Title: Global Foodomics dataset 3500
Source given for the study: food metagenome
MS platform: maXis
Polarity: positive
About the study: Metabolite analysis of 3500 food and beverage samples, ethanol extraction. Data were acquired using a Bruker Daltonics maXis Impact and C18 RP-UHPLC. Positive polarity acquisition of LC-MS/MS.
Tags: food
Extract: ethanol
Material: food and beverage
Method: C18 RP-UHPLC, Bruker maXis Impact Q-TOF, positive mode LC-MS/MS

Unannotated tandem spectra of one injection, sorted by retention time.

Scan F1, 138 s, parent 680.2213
        m/e  norm. int.
   210.0887       100.0
   211.0916        16.1
   193.0843        15.7
   209.0812        12.5
   182.0947        11.8
   622.0260        10.4
   145.0833        10.0
   161.0591         8.3
   149.0609         7.0
   346.0967         5.6

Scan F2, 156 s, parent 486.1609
        m/e  norm. int.
   146.0589       100.0
   190.0492        17.6
   147.0614        15.2
   128.0508         4.4

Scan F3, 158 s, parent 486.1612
        m/e  norm. int.
   146.0593       100.0
   147.0623        13.4
   190.0488        12.8
   208.0586         4.8

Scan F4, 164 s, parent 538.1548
        m/e  norm. int.
   376.0999       100.0
   377.1014        25.0
   538.1516        23.6
   358.0895         4.6

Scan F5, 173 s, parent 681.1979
        m/e  norm. int.
   210.0884       100.0
   146.0598        45.2
   174.0545        21.1
   193.0858        19.8
   192.0662        16.7
   182.0930        16.6
   161.0577        11.8
   209.0810         7.4
   211.0927         7.2
   241.0503         5.7

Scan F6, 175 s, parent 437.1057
        m/e  norm. int.
   279.0893       100.0
   335.0484        84.6
   371.0688        68.4
   353.0597        50.9
   156.0108        44.7
   317.0382        39.6
   204.0430        30.9
   124.0872        27.5
   186.0312        25.5
   336.0494        17.4

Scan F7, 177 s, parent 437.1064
        m/e  norm. int.
   279.0897       100.0
   335.0483        97.9
   371.0706        95.6
   353.0593        57.4
   317.0367        54.5
   204.0424        49.1
   186.0329        34.2
   156.0115        33.1
   124.0857        31.5
   298.0645        30.9

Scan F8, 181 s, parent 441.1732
        m/e  norm. int.
   441.1726       100.0
   137.0594        14.3
   204.0760         7.3
   279.1208         5.3
   185.0465         4.2
   205.0787         3.8

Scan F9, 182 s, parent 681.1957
        m/e  norm. int.
   210.0880       100.0
   146.0594        52.8
   174.0544        34.1
   192.0655        20.2
   193.0846        19.5
   182.0937        16.2
   211.0913        15.3
   209.0817        11.1
   161.0596        10.1
   241.0535         6.2

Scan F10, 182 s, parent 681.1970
        m/e  norm. int.
   210.0883       100.0
   146.0593        65.9
   174.0551        34.9
   182.0927        20.0
   193.0849        14.1
   161.0586        13.5
   192.0676        13.1
   211.0927        10.5
   346.0926         7.5
   209.0816         6.9

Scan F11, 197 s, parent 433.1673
        m/e  norm. int.
   433.1694       100.0
   371.1677        31.6
   373.1457        11.4
   289.1273         6.3
   372.1632         3.4
   415.1651         3.1

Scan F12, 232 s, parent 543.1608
        m/e  norm. int.
   146.0592       100.0
   174.0542        39.1
   192.0650        20.6
   147.0622        10.4
   318.0981         4.3
   336.1067         3.8
   175.0573         3.6
   193.0678         2.9
   300.0869         2.7
   109.0285         2.0

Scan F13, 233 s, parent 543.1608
        m/e  norm. int.
   146.0594       100.0
   174.0544        31.9
   192.0647        17.1
   147.0630        10.8
   175.0575         3.4
   318.0964         3.1
   246.0764         2.2
   300.0853         2.1
   109.0279         2.1

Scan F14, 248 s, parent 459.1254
        m/e  norm. int.
   299.0911       100.0
   459.1269        33.8
   331.0473        32.5
   107.0476        11.7
   300.0934        11.5
   193.0497         8.8
   297.0757         8.3
   313.0396         7.5
   316.0208         6.1
   332.0514         5.7

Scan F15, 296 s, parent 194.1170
        m/e  norm. int.
    96.0690       100.0
   123.0797        93.0
   135.0433        48.6
   183.0772        36.4
    95.0601        32.5

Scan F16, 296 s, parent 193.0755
        m/e  norm. int.
   123.0788       100.0
    96.0684        80.4
    95.0611        76.9
   183.0787        25.0
   135.0411        24.8
   184.0818        19.2
   107.0506        17.4

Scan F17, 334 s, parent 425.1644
        m/e  norm. int.
   278.0824       100.0
   310.0548        34.8
   148.0240        29.6
   123.0784        25.9
   224.1064        24.4
   270.1124        24.3
   124.0860        22.2
   309.0468        17.2
   204.0435        17.1
   195.1033        16.0

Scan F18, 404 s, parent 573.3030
        m/e  norm. int.
   313.2745       100.0
   314.2780        24.0
   155.0103        10.0
    98.9846         5.7
   261.0386         3.5
   239.2366         3.3
   109.0276         3.1
   315.2810         2.8
    95.0863         2.4
   335.0712         2.4

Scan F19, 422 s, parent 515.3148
        m/e  norm. int.
   459.2480       100.0
   104.1056        24.8
   313.2707        21.1
   460.2512        14.9
   184.0717         7.8
   146.9822         7.6
   478.3327         5.2

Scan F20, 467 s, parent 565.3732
        m/e  norm. int.
   565.3719       100.0
   547.3627        14.5
   563.3580        10.8
   282.2776         7.5
   548.3672         5.2
   310.3077         4.3

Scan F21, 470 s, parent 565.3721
        m/e  norm. int.
   565.3716       100.0
   547.3549        25.1
   562.4020         9.1
   563.3569         7.6
   548.3671         7.2
   310.3080         4.8
   509.2611         4.4

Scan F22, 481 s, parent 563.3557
        m/e  norm. int.
   563.3548       100.0
   319.2238        11.6
   310.3066         6.1
   375.2519         4.8
   561.3517         3.9
   282.2789         3.6
   267.1159         2.1
   320.2287         1.7
   311.3048         1.6

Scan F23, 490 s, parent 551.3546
        m/e  norm. int.
   551.3543       100.0
   549.3381         8.2

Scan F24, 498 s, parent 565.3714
        m/e  norm. int.
   565.3713       100.0
   563.3571        10.2
   282.2764         8.8
   310.3119         5.9
   327.3372         4.2
   299.3034         4.1
   311.3128         2.8
   211.0927         2.3
   321.2362         2.2
   253.1451         2.0

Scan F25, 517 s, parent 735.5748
        m/e  norm. int.
   184.0725       100.0
   379.2809        44.9
   733.4464        17.5
   380.2848         9.9
   732.5517         8.0
   599.5052         7.8
   185.0752         6.5
   306.2780         6.3
   474.3775         5.7
   733.5549         4.0

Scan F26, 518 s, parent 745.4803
        m/e  norm. int.
   148.9971       100.0
   745.4775        97.0
   619.4699        91.7
   603.5373        60.8
   184.0727        44.1
   597.4871        37.9
   620.4749        36.5
   601.5148        19.9
   604.5363        19.9
   598.4962        16.7

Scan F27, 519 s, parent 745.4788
        m/e  norm. int.
   148.9971       100.0
   619.4707        81.0
   745.4767        80.2
   603.5369        72.8
   184.0726        45.6
   620.4738        37.8
   597.4903        34.1
   604.5406        24.7
   598.4924        20.8
   601.5172        16.8

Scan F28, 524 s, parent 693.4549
        m/e  norm. int.
   599.5029       100.0
   693.4569        48.1
   263.2364        22.1
   337.2730        20.9
   597.4852        20.1
   600.5071        15.1
   598.4908         6.8
   395.2041         6.6
   109.1015         5.3
   691.5104         5.2

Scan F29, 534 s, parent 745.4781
        m/e  norm. int.
   148.9969       100.0
   745.4794        85.1
   619.4696        81.2
   603.5359        44.3
   620.4741        37.0
   184.0728        36.9
   597.4869        35.5
   604.5372        15.5
   598.4900        13.9
   467.2528         9.6

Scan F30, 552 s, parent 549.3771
        m/e  norm. int.
   549.3757       100.0
   548.3664         4.9

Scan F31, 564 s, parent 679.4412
        m/e  norm. int.
   679.4408       100.0
   491.3337        13.1
   677.4346        10.1
   561.4880         8.9
   423.1981         8.6
   505.3472         8.2
   227.1302         6.4
   280.2602         5.1

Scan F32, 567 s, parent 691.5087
        m/e  norm. int.
   689.4993       100.0
   691.5137        78.2
   688.4872        21.3
   549.4932        17.5
   597.4916         9.6
   184.0749         9.1
   595.4736         5.7
   391.2454         5.2
   393.2620         5.0

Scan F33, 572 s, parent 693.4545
        m/e  norm. int.
   691.5114       100.0
   693.4593        88.4
   599.5022        76.0
   690.4980        27.4
   184.0732        22.1
   600.5081        19.3
   549.4899        14.4
   337.2680        10.9
   597.4856         9.9
   227.1280         8.3

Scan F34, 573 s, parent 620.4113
        m/e  norm. int.
   540.0055       100.0
   477.9898        41.0
   558.0163        39.0
   475.9922        24.2
   455.9882        20.1
   393.9719        18.3
   620.4102        16.7
   413.9765        12.4
   415.9730        10.8
   351.9621         9.0

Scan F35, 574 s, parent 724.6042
        m/e  norm. int.
   724.6050       100.0
   597.4876        18.9
   598.4908         7.3
   599.5016         5.2
   263.2354         1.9
   183.0407         1.6
   721.4777         1.6
   337.2718         1.5
   261.2212         1.4
   600.5118         1.4

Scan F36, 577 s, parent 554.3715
        m/e  norm. int.
   554.3705       100.0
   551.6289        16.1
   552.6317         5.0
   283.2592         2.8
   311.2940         2.6

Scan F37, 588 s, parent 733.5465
        m/e  norm. int.
   733.5434       100.0
   474.3788        24.1
   575.5054        10.5
   498.3784        10.4
   184.0735        10.3
   475.3813         6.0
   456.3680         5.7
   236.1500         5.2
   547.4711         3.5
   576.5052         3.3

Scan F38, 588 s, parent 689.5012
        m/e  norm. int.
   687.4731       100.0
   575.5023        83.7
   560.4719        19.4
   576.5128        12.4

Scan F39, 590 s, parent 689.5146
        m/e  norm. int.
   689.5139       100.0
   687.4797        16.2
   575.5009         6.6
   576.5093         1.9
   560.4639         1.8

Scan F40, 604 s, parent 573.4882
        m/e  norm. int.
   573.4924       100.0
   109.1001        14.8
   261.2218        12.5
   121.0990        12.1
   239.2370        12.0
    95.0864        11.5
    81.0708         7.4
   263.2348         7.4
   135.1177         6.7
    93.0677         6.5

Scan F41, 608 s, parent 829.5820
        m/e  norm. int.
   829.5800       100.0
   827.5687        57.9
   184.0728        47.2
   575.5015        22.0
   101.0709        15.7
   531.3301         9.5
   533.3412         7.3
   573.4858         7.3
   599.4996         7.1
   319.2237         6.1

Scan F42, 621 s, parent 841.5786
        m/e  norm. int.
   841.5797       100.0
   599.5043        25.8
   600.5084        10.8
   545.3391         8.3
   184.0733         6.9
   118.0878         4.5
   653.4700         3.7
   770.4843         3.1
   337.2719         2.9
   573.4931         2.9

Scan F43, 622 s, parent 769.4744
        m/e  norm. int.
   769.4748       100.0
   184.0724        30.2
   325.2109        15.7
   489.2344        14.5
   467.2567        13.4
   599.5042         9.0
   629.5512         8.6
   627.5322         7.6
   766.5319         5.8
   195.0022         4.8

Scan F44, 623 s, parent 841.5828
        m/e  norm. int.
   841.5794       100.0
   599.5029        36.3
   600.5068        14.8
   545.3398        11.4
   118.0854        10.0
   839.5693         6.1
   319.2248         5.3
   770.4789         4.5
   546.3470         4.3
   601.5127         4.2

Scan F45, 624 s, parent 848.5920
        m/e  norm. int.
   124.0867       100.0
   599.5045        92.7
   600.5089        39.7
   125.0815        24.7
   845.6022        19.1
   467.2541        15.1
   846.6100        13.5
   123.0902         9.0
   126.0648         8.4
   337.2722         8.0

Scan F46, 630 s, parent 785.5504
        m/e  norm. int.
   599.5039       100.0
   184.0727        80.9
   600.5072        40.0
   601.5112         9.1
   337.2731         7.8
   263.2364         7.0
   183.0405         5.8
   185.0757         4.5
   782.5705         3.6
   245.2259         2.7

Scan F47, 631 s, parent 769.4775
        m/e  norm. int.
   769.4783       100.0
   184.0736        22.4
   766.5673        12.7
   467.2515        10.2
   325.2090         7.2
   489.2374         7.0
   599.5118         5.5
   765.5698         5.1
   629.5459         4.3
   468.2452         3.4

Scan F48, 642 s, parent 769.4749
        m/e  norm. int.
   769.4783       100.0
   325.2125        14.8
   184.0723        13.6
   489.2361        11.1
   467.2521         8.9
   600.5065         4.8
   468.2614         4.0
   170.9792         3.9
   599.5066         3.9
   767.4427         2.1

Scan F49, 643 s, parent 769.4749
        m/e  norm. int.
   769.4748       100.0
   184.0721        17.9
   489.2324        12.9
   325.2115        10.9
   467.2582         7.5
   326.2158         5.6
   170.9782         5.6
   599.5039         5.6
   433.2095         3.0
   767.4709         2.5

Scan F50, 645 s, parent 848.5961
        m/e  norm. int.
   124.0869       100.0
   599.5031        88.1
   125.0812        33.8
   600.5090        31.7
   845.6042        15.4
   467.2535        14.8
   123.0903        14.3
   126.0665         8.9
   337.2780         7.8
   846.6223         6.7

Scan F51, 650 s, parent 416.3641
        m/e  norm. int.
   151.0745       100.0
   150.0670        35.5
   416.3659        23.6
   191.1060        21.2
   152.0808        14.4
   177.0904         7.1
   122.0720         6.0
   163.0743         4.1
   205.1219         4.1
   135.0802         3.6

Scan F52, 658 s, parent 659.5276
        m/e  norm. int.
   659.5227       100.0
   657.5069         8.1
   495.2658         3.6

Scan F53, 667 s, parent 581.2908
        m/e  norm. int.
   452.3625       100.0
   453.3674        38.9
   298.3073        17.8
   311.2945        13.9
   186.0649         5.9
   578.6610         5.2
   454.3699         4.2
   299.3075         3.8
   579.6849         3.7
   282.2809         3.4

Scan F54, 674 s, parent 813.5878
        m/e  norm. int.
   813.5859       100.0
   184.0746        17.7
   517.3487         8.4
   319.2248         7.6
   639.5011         4.8
   600.5050         3.7
   599.5051         3.7
   811.5670         3.4
   743.4645         3.3
   518.3536         3.2

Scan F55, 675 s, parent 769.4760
        m/e  norm. int.
   769.4764       100.0
   489.2341        14.0
   325.2127        13.1
   184.0743         6.0
   467.2495         5.9
   767.4604         4.2
   765.6451         3.9
   170.9776         3.5
   490.2289         3.0
   326.2099         2.5

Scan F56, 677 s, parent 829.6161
        m/e  norm. int.
   829.6176       100.0
   827.6013        54.9
   531.3639         7.2
   319.2260         4.6
   811.6068         4.6
   826.5948         4.4
   545.3479         3.9
   547.3619         3.6
   211.0943         3.5
   769.4810         2.6

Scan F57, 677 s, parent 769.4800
        m/e  norm. int.
   769.4748       100.0
   325.2097        14.4
   467.2541        11.4
   184.0734        10.8
   489.2335         9.3
   148.9960         6.5
   170.9769         5.5
   767.4600         5.3
   326.2113         2.8
   765.6478         2.8

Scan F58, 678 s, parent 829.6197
        m/e  norm. int.
   829.6171       100.0
   827.6019        72.0
   531.3663         7.4
   826.5855         4.1
   641.5099         4.1
   547.3643         4.0
   639.4939         3.8
   811.6039         3.4
   545.3411         3.0
   319.2237         2.8

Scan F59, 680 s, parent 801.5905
        m/e  norm. int.
   801.5851       100.0
   799.5753         8.1
   184.0746         7.5
   505.3508         6.6
   613.4797         5.2
   319.2265         4.3
   617.5094         4.2
   101.0702         4.1
   545.3387         3.6
   339.2886         3.4

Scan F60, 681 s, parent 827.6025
        m/e  norm. int.
   827.6021       100.0
   531.3671         5.8
   319.2242         4.9
   639.4974         4.1
   545.3442         4.0
   313.2746         3.8
   825.5835         3.7
   339.2863         3.4
   640.5014         2.5
   101.0712         2.5
